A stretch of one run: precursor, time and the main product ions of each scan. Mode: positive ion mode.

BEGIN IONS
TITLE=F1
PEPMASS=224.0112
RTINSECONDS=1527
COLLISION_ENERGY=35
150.056 7
177.920 8
183.019 100
200.785 20
207.094 51
208.050 13
END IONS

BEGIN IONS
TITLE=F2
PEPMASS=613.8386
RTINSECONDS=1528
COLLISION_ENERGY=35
540.273 20
604.358 100
END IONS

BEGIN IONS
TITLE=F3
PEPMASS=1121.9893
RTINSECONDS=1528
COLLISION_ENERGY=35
563.983 16
666.322 12
716.857 34
719.262 10
767.175 8
778.149 43
789.721 19
877.886 11
879.049 47
889.969 26
891.276 35
969.992 13
990.018 100
990.921 28
END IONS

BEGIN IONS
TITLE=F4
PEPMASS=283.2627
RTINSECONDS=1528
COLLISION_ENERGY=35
94.901 36
113.064 72
129.097 35
132.951 42
135.060 41
177.223 12
247.264 100
END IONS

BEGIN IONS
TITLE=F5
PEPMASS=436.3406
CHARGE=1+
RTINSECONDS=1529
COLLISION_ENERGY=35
260.840 14
391.203 100
END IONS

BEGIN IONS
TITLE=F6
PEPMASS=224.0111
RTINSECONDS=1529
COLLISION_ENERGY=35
182.878 100
207.199 28
208.029 4
END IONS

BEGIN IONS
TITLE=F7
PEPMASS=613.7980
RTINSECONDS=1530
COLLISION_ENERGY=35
577.703 100
598.635 87
END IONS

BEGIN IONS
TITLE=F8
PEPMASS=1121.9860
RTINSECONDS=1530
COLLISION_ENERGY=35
330.068 10
503.907 7
654.132 5
666.176 6
674.079 5
678.001 12
766.996 9
778.374 7
858.340 4
867.049 6
870.288 4
877.964 19
879.297 19
890.219 33
970.435 7
990.092 100
991.210 57
END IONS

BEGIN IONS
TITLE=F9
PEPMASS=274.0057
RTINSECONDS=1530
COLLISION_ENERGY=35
256.268 100
END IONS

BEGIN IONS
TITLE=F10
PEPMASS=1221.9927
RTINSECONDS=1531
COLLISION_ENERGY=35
358.651 36
778.182 55
870.605 35
877.995 29
889.854 41
901.467 100
979.336 12
990.082 65
1006.960 9
1069.983 41
1084.485 9
1090.093 69
END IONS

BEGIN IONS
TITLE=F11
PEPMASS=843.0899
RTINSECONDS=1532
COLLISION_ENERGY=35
817.714 100
END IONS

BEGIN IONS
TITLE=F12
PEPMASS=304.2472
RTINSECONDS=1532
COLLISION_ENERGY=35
177.005 21
258.302 7
258.984 72
262.994 34
263.933 77
281.047 15
286.877 100
END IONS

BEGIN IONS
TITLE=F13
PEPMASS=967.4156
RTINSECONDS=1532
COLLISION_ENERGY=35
273.928 91
361.729 100
END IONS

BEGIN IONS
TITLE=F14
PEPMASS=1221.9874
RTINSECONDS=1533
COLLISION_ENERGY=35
552.031 14
655.308 19
704.092 5
858.415 46
877.996 9
890.223 10
891.145 5
935.937 8
978.273 39
989.964 35
991.096 8
998.047 11
1090.104 100
1091.106 12
END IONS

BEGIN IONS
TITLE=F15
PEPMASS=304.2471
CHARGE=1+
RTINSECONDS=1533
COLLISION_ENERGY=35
212.839 14
255.394 32
262.880 71
263.839 100
285.648 41
END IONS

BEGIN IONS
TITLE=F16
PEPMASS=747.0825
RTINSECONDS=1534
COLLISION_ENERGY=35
376.770 49
709.850 100
END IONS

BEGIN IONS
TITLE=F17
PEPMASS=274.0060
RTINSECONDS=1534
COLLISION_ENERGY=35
164.147 22
233.068 100
246.067 75
256.110 16
256.823 42
END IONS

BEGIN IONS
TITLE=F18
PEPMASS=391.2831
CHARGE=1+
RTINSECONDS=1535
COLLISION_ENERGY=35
167.132 90
194.143 85
279.160 40
280.223 100
375.160 55
END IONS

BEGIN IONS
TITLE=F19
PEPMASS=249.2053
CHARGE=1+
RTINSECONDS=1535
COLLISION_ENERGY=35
173.003 100
174.884 9
213.125 5
231.133 13
END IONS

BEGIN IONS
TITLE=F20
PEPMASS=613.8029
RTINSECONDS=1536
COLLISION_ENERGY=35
278.448 100
595.009 76
END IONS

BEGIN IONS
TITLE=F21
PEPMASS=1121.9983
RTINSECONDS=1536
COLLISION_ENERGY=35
554.203 13
666.081 15
760.269 26
778.025 69
878.159 21
889.663 31
890.329 32
990.102 100
991.128 83
993.868 10
1043.689 19
END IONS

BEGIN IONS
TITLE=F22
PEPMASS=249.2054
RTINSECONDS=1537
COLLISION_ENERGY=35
115.004 36
172.868 100
174.969 15
207.915 6
208.891 4
END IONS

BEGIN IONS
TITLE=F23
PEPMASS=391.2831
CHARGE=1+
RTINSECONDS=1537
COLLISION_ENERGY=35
150.140 26
166.963 24
168.104 59
278.960 100
279.891 37
END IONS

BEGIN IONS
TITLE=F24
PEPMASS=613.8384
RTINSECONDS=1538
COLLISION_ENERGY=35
541.252 41
572.974 43
587.133 100
594.921 26
END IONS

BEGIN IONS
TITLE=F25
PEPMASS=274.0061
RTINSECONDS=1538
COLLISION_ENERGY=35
228.900 52
233.027 46
255.108 100
256.175 22
END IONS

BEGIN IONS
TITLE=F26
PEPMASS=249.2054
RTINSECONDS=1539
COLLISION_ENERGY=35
100.999 18
115.006 28
116.865 9
172.885 100
174.901 42
END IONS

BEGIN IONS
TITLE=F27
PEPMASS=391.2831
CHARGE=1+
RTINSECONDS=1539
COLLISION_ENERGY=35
148.931 49
150.158 18
167.043 7
167.869 22
237.881 17
260.766 15
279.991 100
295.094 5
297.237 15
333.774 9
347.127 7
356.296 6
END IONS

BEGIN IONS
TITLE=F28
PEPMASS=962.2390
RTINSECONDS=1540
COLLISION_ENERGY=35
281.500 25
811.704 100
895.320 31
END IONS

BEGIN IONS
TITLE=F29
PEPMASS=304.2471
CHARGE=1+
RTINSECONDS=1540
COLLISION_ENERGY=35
199.070 51
200.042 51
245.237 29
245.854 86
262.825 100
280.938 69
286.197 81
286.868 49
END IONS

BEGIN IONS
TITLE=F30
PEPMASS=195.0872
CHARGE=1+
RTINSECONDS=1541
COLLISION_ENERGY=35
88.866 8
133.004 9
137.976 100
177.207 4
END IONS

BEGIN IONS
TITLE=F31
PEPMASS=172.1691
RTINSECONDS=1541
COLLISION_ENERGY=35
82.051 8
111.961 6
113.028 19
130.885 100
152.134 13
154.150 24
154.998 16
END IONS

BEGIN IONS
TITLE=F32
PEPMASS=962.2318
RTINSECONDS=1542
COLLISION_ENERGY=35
842.781 35
897.136 100
END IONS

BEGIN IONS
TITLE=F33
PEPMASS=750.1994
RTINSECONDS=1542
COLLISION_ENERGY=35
741.752 100
END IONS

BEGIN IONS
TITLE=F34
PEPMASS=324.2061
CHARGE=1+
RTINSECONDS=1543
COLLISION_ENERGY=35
212.178 5
268.239 100
END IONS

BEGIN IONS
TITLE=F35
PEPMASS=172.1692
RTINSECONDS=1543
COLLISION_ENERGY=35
114.040 4
130.877 100
154.084 12
END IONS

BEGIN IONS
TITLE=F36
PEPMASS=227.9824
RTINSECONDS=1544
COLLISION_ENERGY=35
101.910 4
172.147 7
186.954 100
193.077 7
210.171 29
END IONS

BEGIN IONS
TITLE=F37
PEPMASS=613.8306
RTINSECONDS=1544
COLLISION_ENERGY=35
159.111 100
228.130 46
END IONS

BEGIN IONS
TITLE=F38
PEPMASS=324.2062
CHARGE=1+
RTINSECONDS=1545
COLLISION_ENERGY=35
268.131 100
END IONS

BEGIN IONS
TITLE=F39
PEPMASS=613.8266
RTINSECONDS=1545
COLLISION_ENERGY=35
297.776 100
END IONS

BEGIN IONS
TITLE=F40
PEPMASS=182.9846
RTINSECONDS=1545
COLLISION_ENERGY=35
141.909 100
END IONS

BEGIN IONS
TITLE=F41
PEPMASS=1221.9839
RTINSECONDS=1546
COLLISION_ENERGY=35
555.153 19
646.088 11
734.720 8
755.081 21
878.033 6
883.011 14
990.151 54
1089.937 100
END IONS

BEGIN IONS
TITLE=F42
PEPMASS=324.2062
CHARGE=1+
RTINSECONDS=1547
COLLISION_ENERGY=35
268.108 100
END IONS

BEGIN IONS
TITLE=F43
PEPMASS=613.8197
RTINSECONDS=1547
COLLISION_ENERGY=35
357.955 100
END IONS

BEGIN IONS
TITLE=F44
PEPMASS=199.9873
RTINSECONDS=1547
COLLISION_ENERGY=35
94.975 9
158.848 100
END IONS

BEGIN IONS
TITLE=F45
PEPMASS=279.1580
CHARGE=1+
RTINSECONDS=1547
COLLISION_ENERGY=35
148.885 21
151.026 6
166.891 13
204.847 100
209.001 12
238.033 6
END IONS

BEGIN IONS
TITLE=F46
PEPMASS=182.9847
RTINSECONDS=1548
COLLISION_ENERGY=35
141.889 100
END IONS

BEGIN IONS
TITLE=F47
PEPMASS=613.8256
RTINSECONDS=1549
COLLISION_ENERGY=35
356.065 21
368.312 37
427.257 63
533.839 64
567.161 19
590.036 100
END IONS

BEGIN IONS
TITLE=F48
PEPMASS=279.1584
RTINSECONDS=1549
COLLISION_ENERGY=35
123.136 7
167.106 16
204.974 100
251.756 5
261.125 21
END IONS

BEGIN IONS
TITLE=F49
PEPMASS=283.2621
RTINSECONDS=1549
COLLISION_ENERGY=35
97.091 52
134.892 40
168.930 52
170.981 56
177.046 44
247.212 100
253.296 48
END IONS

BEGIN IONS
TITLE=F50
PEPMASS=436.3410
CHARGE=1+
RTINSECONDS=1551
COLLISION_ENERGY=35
260.298 10
278.957 5
390.965 100
394.794 5
404.869 6
408.053 11
END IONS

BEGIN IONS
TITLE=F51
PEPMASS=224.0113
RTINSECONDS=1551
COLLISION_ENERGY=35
73.836 10
183.007 100
207.066 74
END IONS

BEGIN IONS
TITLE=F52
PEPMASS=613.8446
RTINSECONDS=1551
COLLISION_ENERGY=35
569.377 100
END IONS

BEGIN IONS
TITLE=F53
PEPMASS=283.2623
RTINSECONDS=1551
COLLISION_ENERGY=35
135.013 4
149.197 5
151.005 9
155.109 16
165.055 5
191.202 4
224.908 11
237.161 5
241.279 6
247.190 32
265.275 100
267.123 5
END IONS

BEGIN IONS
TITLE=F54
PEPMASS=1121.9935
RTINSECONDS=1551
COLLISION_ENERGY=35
891.089 5
990.258 100
END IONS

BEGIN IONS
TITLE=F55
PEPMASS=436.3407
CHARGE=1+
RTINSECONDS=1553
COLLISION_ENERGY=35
391.089 100
395.088 7
END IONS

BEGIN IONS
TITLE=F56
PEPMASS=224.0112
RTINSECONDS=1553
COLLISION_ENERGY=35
182.885 100
201.244 17
206.067 24
207.042 48
END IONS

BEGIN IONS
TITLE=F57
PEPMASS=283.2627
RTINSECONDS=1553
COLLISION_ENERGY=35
134.925 8
151.024 23
179.072 8
180.958 9
241.911 14
247.289 21
265.258 100
END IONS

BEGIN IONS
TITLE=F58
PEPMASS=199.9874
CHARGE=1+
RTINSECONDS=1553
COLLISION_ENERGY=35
158.881 100
END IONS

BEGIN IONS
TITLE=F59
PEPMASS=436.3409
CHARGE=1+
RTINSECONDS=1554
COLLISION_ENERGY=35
191.162 7
296.076 5
391.090 100
394.849 12
END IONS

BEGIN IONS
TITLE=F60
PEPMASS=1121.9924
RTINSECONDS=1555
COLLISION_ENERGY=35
778.320 16
870.124 8
878.403 68
879.360 18
990.319 100
991.037 43
1090.344 9
END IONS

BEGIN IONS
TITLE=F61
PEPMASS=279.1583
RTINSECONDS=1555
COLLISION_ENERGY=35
148.953 22
166.941 5
175.050 7
204.771 100
235.877 7
END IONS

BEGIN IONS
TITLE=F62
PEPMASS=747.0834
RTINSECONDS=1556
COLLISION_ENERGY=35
439.917 100
END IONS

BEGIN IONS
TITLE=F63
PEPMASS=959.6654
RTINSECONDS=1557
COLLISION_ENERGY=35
449.208 60
899.912 100
END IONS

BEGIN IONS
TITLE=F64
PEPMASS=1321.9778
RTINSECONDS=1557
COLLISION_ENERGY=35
654.189 11
858.043 4
865.856 6
878.418 21
958.500 14
978.270 18
990.165 11
1090.344 8
1189.998 100
1191.027 8
1286.044 5
END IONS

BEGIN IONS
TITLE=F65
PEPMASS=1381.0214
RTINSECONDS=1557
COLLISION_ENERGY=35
678.076 100
770.432 34
END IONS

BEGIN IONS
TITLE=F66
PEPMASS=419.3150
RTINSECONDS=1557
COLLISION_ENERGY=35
291.280 15
293.194 27
345.062 9
363.224 21
373.351 24
378.072 100
386.779 30
402.317 5
END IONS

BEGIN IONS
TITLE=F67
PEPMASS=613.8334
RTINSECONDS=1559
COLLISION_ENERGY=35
596.031 100
END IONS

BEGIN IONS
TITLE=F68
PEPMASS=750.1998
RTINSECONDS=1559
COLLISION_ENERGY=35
396.990 65
412.195 100
END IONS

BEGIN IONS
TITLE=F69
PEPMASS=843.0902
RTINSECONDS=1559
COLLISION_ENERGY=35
727.032 100
END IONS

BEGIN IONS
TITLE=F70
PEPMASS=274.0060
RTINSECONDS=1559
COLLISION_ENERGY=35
189.025 30
191.260 68
246.026 60
256.192 100
END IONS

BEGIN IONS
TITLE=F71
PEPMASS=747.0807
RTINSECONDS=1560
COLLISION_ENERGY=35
587.955 100
END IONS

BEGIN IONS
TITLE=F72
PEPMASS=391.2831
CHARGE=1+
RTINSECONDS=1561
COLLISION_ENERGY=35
150.158 45
233.858 23
260.015 34
277.841 100
279.972 21
END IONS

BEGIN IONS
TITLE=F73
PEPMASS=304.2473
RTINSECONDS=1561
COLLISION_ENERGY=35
249.964 15
262.832 19
263.835 30
286.637 100
END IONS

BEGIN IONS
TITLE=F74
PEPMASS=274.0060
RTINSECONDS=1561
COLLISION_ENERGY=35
123.143 37
228.172 29
256.068 100
256.859 59
END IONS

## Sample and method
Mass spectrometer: LTQ-FT (Thermo Fisher Scientific)
Sample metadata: a blank or control run
Dataset: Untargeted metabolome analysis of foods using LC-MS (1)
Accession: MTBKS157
